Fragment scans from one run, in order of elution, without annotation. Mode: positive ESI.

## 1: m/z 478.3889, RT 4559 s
102.1114	78
418.4277	80
419.4531	96
420.2525	78
421.3481	88
442.2969	85
447.0448	89
460.3134	999
461.3426	548
462.4574	91

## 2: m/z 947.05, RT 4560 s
647.4711	52
927.8748	31
929.0800	235
930.1174	999

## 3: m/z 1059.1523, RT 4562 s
761.9779	122
806.7861	99
936.1702	88
994.7218	79
1000.0941	101
1003.6036	84
1006.3245	482
1024.2449	919
1041.2671	919
1042.2694	999

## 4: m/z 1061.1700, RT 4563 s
1008.3237	32
1025.2731	158
1026.3341	95
1043.3137	999
1044.3019	53

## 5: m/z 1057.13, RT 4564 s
464.8972	72
577.6122	84
997.2993	81
1004.4037	260
1015.3801	147
1021.3843	94
1022.2687	989
1038.7188	281
1039.3658	640
1040.2764	999

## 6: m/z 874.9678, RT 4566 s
562.7407	44
575.6591	125
577.6522	70
590.7532	47
601.5494	59
603.6546	57
618.8322	36
856.9575	303
857.9623	999

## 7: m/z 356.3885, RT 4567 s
339.3924	999

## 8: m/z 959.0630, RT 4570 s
603.7189	54
631.7357	31
659.6912	52
899.1394	35
901.3017	38
923.0646	52
924.1140	244
940.2579	75
941.2093	431
942.0969	999

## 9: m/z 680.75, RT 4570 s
356.3893	488
357.3924	999
358.3955	505

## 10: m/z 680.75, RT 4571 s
358.4149	999

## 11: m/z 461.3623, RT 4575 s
85.1209	434
113.1361	86
141.1520	941
149.1181	109
155.1557	599
289.1628	999
303.1313	749
307.3017	415
321.2575	399
443.3699	66

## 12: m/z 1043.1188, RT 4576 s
715.8111	40
969.2574	72
990.1959	136
1007.5540	94
1008.1731	999
1025.0583	182
1026.1034	371

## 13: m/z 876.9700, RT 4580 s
575.5807	66
577.5670	999
578.7013	70
603.6162	496
605.6117	165
631.7167	75
841.8575	69
858.4078	257
859.2355	302
860.0090	732

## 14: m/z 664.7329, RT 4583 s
510.7324	36
552.5353	47
607.6125	31
608.5151	246
646.8801	999
647.8720	345

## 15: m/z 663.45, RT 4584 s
352.4066	77
356.3940	76
551.3392	201
607.4280	999
644.7476	33
645.7890	30
646.7980	447

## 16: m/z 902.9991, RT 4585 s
590.6962	100
591.7358	57
603.5385	167
646.8235	59
647.7523	41
885.1037	325
886.0686	999

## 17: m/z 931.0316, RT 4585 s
324.3634	34
352.3949	72
618.6923	399
619.6956	148
622.6870	39
646.7239	184
647.7272	75
913.0222	183
914.0251	122
931.0329	999

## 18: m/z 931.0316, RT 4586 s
618.7376	466
619.7394	197
646.7673	210
647.7629	107
913.1150	999
914.1114	864

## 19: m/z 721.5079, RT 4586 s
184.0740	114
272.2953	123
282.3162	174
300.3264	816
301.3299	101
310.3473	999
311.3508	196
338.3791	461
340.3943	293
356.3892	464

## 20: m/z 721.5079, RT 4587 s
272.2863	562
300.3725	999
301.3342	347
310.3761	240
311.3756	65
339.4005	56
356.4272	236
548.7372	56
632.8683	102
633.8080	82

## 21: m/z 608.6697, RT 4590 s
297.3540	33
590.7859	999
591.7828	431

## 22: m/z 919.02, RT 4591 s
562.7477	70
604.7584	52
619.7275	51
680.9114	102
873.1266	129
883.8108	58
887.1342	58
900.2555	246
901.0820	470
902.0006	999

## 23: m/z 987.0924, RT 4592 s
197.2176	64
631.7954	57
632.7183	97
660.6775	91
688.7379	129
882.1025	53
927.9990	53
953.1844	68
970.2305	527
971.1251	999

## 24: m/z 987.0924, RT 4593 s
370.4393	63
411.2829	50
631.5632	50
659.7202	98
687.7825	46
689.7421	36
951.2778	54
952.1887	71
969.0674	355
970.1526	999

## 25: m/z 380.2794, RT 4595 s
213.2277	198
229.2522	211
281.0522	179
282.3275	177
295.3558	300
296.2823	175
324.3208	230
339.2439	204
362.2384	980
363.2691	999

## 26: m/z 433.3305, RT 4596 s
85.1057	537
99.1046	248
127.0864	702
141.1357	836
149.0022	334
275.0948	968
289.2138	999
293.1491	318
307.2112	287
416.2552	97

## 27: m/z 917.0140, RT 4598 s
871.2070	32
899.0854	436
900.1082	999

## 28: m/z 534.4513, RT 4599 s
227.1737	98
404.3876	85
447.1302	103
460.9016	146
474.1187	83
476.3622	233
498.3850	154
516.5248	999
517.4540	974
518.3480	135

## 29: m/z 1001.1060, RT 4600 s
285.3563	88
425.7615	82
899.2024	124
925.0576	71
965.4456	232
966.3467	234
969.2166	124
983.2281	990
984.2581	999
984.9794	207

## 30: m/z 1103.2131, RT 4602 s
1067.2404	193
1068.3759	103
1085.2974	999
1086.2905	72

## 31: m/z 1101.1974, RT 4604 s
577.5593	65
801.8008	245
829.8266	97
1025.2657	71
1041.3613	66
1048.3033	304
1064.8643	88
1066.3085	916
1083.2534	575
1084.3114	999

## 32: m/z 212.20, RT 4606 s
72.0508	999
112.0880	56
123.1463	448
140.1265	103
150.1458	176
177.0828	152
180.2065	235
181.2101	67
186.9860	63
194.1968	740

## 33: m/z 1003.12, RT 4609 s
293.7746	100
577.4705	125
599.4518	133
689.8519	135
731.7867	110
765.0574	114
852.7262	85
886.6847	96
985.2992	999
986.3314	741

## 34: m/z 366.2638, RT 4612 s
155.2010	83
197.2057	210
307.6865	151
309.1137	999
320.3235	138
331.3967	179
338.4152	82
340.1656	420
348.3326	511
349.4202	203

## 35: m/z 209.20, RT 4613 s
149.0576	999
167.0270	616
191.0449	942

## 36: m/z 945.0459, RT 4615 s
927.9313	999

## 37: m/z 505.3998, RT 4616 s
226.2752	190
295.3580	287
371.6848	125
380.2843	122
447.3620	204
463.4514	121
469.5398	142
487.5636	999
488.6672	455
497.0122	199

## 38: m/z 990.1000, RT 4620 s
520.8249	78
606.8627	90
634.8765	79
690.9478	99
872.0792	61
934.1545	90
962.0700	112
971.0721	76
972.5134	778
973.2126	999

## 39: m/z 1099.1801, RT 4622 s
1043.1744	42
1046.2610	118
1063.2896	68
1064.2881	473
1080.4401	53
1081.3507	245
1082.2458	999

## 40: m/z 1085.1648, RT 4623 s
1011.3275	75
1032.3088	128
1050.2231	999
1067.2792	138
1068.3499	406

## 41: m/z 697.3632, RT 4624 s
305.3678	169
323.3221	999
340.0568	301
573.7698	69
580.7671	224
639.6447	60
641.0622	82
678.8917	238
679.7648	221
680.4944	854

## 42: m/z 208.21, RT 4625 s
207.1951	13
208.1098	5
208.1368	10
208.1698	215
208.2063	999
208.2645	5

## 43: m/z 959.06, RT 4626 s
352.3936	5
632.7108	6
646.7234	106
647.7265	39
650.7199	8
941.0524	43
942.0543	32
959.0620	999

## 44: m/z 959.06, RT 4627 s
646.8636	686
647.8795	296
941.2459	971
942.2205	999

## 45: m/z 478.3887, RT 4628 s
168.1130	130
337.3262	97
366.2373	77
405.4345	101
418.2930	158
419.2622	100
420.3398	101
442.4955	111
460.3207	999
461.2966	305

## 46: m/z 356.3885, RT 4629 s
338.4195	999

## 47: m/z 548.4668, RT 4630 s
305.1567	108
311.1745	80
436.2945	98
475.5403	91
489.4698	127
490.4803	327
491.2461	117
513.2350	81
530.6129	999
531.4975	487

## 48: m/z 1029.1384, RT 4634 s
378.9090	49
856.8495	47
987.2371	41
993.1766	73
994.1769	91
999.1942	142
1011.0374	459
1012.1580	999
1020.1275	56
1027.0845	76

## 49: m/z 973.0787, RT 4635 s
365.3301	129
392.7461	89
435.5035	171
650.7534	97
916.6963	95
927.0036	108
939.0868	168
941.3996	131
955.1279	999
956.2161	877

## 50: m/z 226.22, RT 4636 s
57.9897	270
127.1272	128
164.1766	348
166.2153	460
168.1985	291
180.2252	999
185.1680	308
192.0848	227
208.2638	694
209.2265	615

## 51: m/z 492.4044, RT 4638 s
379.3568	214
432.5301	156
433.3402	220
434.4771	378
436.0884	505
447.2871	936
474.5753	988
475.3194	999
483.9247	311
489.2956	154

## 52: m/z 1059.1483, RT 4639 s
1041.2915	57
1042.3179	999

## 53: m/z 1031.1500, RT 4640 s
365.3257	57
902.4095	83
938.1630	140
968.2310	60
971.2844	90
995.1859	75
996.3542	62
1012.1367	73
1013.3174	633
1014.3378	999

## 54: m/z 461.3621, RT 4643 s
83.1053	97
85.0798	461
99.1116	561
141.1446	883
149.0271	187
155.1724	756
289.2505	999
303.1859	900
307.1505	459
321.2147	400

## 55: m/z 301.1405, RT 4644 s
107.9359	13
166.1431	15
240.2323	173
245.0781	21
257.9181	16
282.3159	85
283.3215	16
301.1414	999

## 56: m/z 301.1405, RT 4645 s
111.1481	56
123.0963	81
213.1432	166
227.2651	164
240.2480	999
241.2061	187
245.2437	61
257.1202	144
269.3302	57
283.3544	832

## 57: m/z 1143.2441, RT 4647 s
512.0084	116
843.8688	109
865.3323	106
875.9716	114
891.7280	225
1067.2860	117
1090.3297	166
1098.9839	113
1125.4375	999
1126.3328	276

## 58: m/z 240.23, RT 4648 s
100.0906	662
154.1516	378
155.1595	386
164.1758	372
180.2130	719
181.1882	999
182.1073	736
194.1163	869
199.0337	210
223.2191	663

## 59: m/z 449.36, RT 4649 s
141.1428	952
142.1682	550
151.1249	44
289.1628	313
290.2662	999
291.2028	923
307.2407	56
308.3090	310
309.1870	367
431.7343	213

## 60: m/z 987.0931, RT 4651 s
581.3502	39
687.6744	33
968.7639	63
970.0722	999

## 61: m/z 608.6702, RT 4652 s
590.7902	999
591.7821	416

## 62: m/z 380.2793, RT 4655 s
243.2645	115
251.0284	120
292.3091	155
306.3203	192
319.3181	268
321.1863	587
338.9691	396
346.4060	118
362.3060	999
363.3185	976

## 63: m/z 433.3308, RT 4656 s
85.1151	544
99.1329	218
127.1565	794
141.0840	840
148.9633	308
275.0916	999
289.1627	987
293.2429	246
307.1807	319
415.4211	97

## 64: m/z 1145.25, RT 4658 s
760.9940	249
892.9502	425
893.6711	282
982.7264	245
1075.4392	277
1109.3180	290
1110.2162	222
1127.3773	999
1128.5861	407
1143.2812	302

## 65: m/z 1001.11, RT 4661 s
729.3094	50
748.4613	56
776.5925	44
784.0808	50
903.0691	70
941.0633	74
965.1122	50
966.2142	120
983.2299	539
984.1511	999

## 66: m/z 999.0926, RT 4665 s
200.8487	34
310.3499	47
311.8899	43
580.8165	41
625.3708	39
798.8141	37
817.5319	44
999.0957	999

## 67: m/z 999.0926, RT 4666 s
561.7629	45
697.6206	52
702.1703	45
715.7729	46
879.9554	41
901.0768	46
963.2365	59
964.2844	348
981.1780	707
982.2320	999

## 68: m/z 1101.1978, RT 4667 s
175.0573	916
254.8935	972
320.2690	998
541.4166	971
586.8129	873
640.7177	921
662.7450	999
707.1559	942
749.1744	883
872.5405	860

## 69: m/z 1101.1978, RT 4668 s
1083.6454	123
1084.2653	999

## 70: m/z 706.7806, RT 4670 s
282.3302	384
352.4248	54
538.6829	133
548.7260	220
576.7415	999
577.7557	180
578.8021	245
594.7350	212
618.9104	62
662.7976	50

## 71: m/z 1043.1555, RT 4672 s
687.7100	52
771.9549	46
790.3872	45
791.7056	46
945.1552	71
1007.5522	86
1008.3763	164
1013.8056	42
1024.9818	366
1026.1033	999

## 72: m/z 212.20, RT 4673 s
114.1327	89
123.1149	408
126.1254	383
138.1847	159
141.1035	999
152.1879	563
155.0781	218
169.1012	81
194.1971	259
195.1854	413

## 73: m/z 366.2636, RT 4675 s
155.0650	109
167.1669	125
203.1267	101
296.3272	117
305.3055	101
309.1294	822
331.3560	123
340.1255	262
348.2465	464
349.2934	999

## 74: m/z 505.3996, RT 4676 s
191.0867	467
262.2979	209
412.7556	248
429.5177	237
431.3839	346
445.4278	288
446.4927	269
487.6538	930
488.5576	481
496.9126	999

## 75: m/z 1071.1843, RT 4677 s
635.6915	47
715.7256	54
929.0165	45
973.1720	46
1012.9624	54
1029.2179	46
1035.3610	79
1036.2987	158
1053.3204	411
1054.2513	999

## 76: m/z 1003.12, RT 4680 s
340.4161	157
352.3143	111
353.3987	84
356.6852	114
468.4955	145
729.3197	147
749.8389	99
944.9023	95
985.2823	936
986.2767	999

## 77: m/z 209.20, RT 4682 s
139.1346	43
148.9937	999
167.0333	456
182.2367	68
191.0347	783

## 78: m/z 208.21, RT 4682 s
207.1957	12
208.1368	12
208.1698	228
208.2063	999

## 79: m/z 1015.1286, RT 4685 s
300.3067	158
659.6710	230
687.8726	338
713.7242	145
715.9882	380
952.6205	132
955.2277	148
980.2622	260
997.2344	839
998.2609	999

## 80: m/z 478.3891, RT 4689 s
167.8207	147
341.3770	102
377.2823	88
381.6954	82
418.2219	137
420.1860	380
437.4226	94
460.2696	999
461.3760	520
462.2171	150

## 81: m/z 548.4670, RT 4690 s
225.9915	325
258.1580	373
264.2684	737
280.0840	319
314.7323	363
324.1118	326
358.2080	320
469.7847	351
490.3344	999
530.5358	711

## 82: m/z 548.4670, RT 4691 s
264.3185	355
312.9846	123
409.1694	155
418.1616	142
475.5600	137
490.3805	405
491.4834	175
530.4694	999
531.4369	585
532.1596	127

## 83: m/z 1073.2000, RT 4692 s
673.7344	35
811.2599	42
834.5045	38
992.1113	36
1028.9095	35
1036.3528	41
1038.3807	41
1039.0164	47
1055.1154	354
1056.1243	999

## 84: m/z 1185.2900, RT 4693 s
693.7724	98
1075.4540	127
1098.0872	160
1110.3563	98
1132.3829	164
1149.2628	140
1150.3025	427
1157.4586	94
1167.3453	412
1168.3938	999

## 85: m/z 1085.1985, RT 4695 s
817.9761	56
832.7693	61
834.0665	104
1012.0868	52
1033.9186	63
1049.6096	179
1050.3599	375
1066.2335	62
1067.2418	674
1068.2583	999

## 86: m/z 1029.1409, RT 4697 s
969.1833	35
998.8857	76
1011.0716	265
1012.1790	999

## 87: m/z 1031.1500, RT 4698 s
338.2874	46
530.6669	39
709.0169	39
757.7004	55
797.0788	67
913.8637	38
955.3655	42
1013.1747	207
1014.2037	999
1015.5332	42

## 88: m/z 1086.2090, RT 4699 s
249.1396	198
479.3846	204
550.6105	305
579.7894	282
918.2431	194
931.8556	191
985.1794	253
1052.3243	374
1069.3563	930
1070.2783	999

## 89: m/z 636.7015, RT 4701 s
356.3823	70
581.3373	69
618.7848	999
619.7924	512

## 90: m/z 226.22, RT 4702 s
72.0574	338
140.1656	178
166.2121	649
167.1925	256
180.2073	999
183.8509	143
185.0548	97
194.2457	109
208.1999	655
209.2462	459

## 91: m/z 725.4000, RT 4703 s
340.0802	252
351.3642	999
362.4103	277
364.4023	639
365.4170	729
608.7568	486
627.6704	347
706.7291	315
707.7004	614
708.4130	716

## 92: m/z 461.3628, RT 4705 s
85.1021	348
99.1046	535
141.1138	839
149.0146	177
155.1079	611
289.0994	999
302.3229	79
303.1644	693
307.1849	471
321.1935	278

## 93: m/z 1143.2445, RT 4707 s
891.7592	47
1069.0090	36
1090.3383	34
1108.5052	32
1125.3500	63
1126.3984	999

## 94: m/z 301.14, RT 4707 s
96.8576	6
99.9078	6
110.1041	7
227.8672	5
240.2327	60
241.0009	9
245.0790	13
282.3171	24
293.1254	7
301.1417	999

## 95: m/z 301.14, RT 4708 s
189.1461	164
223.1425	99
231.0855	120
240.2148	999
241.2854	253
242.3030	127
245.2627	74
255.2343	167
259.2945	78
284.2383	332

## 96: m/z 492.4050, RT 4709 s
175.1250	278
224.1466	323
293.1781	146
436.3603	285
446.2850	232
447.3673	412
473.2395	197
474.4092	999
476.5536	261
484.1628	377

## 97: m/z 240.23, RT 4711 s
72.0938	285
154.1954	493
166.1880	164
168.2127	201
169.1632	589
181.1506	645
182.0009	999
194.2299	679
207.1532	257
223.1776	288

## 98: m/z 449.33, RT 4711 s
141.1508	999
142.1721	791
150.1593	97
289.1329	344
290.2140	813
291.1639	917
307.3345	77
308.1623	375
309.2469	325
432.8095	104

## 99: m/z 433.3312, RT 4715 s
85.1024	473
127.1263	634
141.1532	670
149.0051	291
275.0200	861
289.1256	999
293.0900	287
307.1593	261
415.1292	63
416.1891	58

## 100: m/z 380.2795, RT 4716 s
195.2481	156
239.2685	98
288.1962	180
320.3557	284
321.2497	224
322.0802	209
337.0971	109
342.1704	139
362.3463	999
363.3560	863

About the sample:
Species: Homo sapiens
MS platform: LTQ Orbitrap Velos
Study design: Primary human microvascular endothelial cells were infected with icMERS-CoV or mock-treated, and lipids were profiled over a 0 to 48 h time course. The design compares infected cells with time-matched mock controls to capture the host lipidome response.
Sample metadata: extract: MPLEx chloroform phase (lipids); time: 36 h; treatment: mock infection; method: lipidomics, positive mode, HSS T3 column, LTQ Orbitrap Velos; material: primary human microvascular endothelial cells
Title: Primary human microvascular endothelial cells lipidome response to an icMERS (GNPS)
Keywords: omics, lipidomics, MERS-CoV
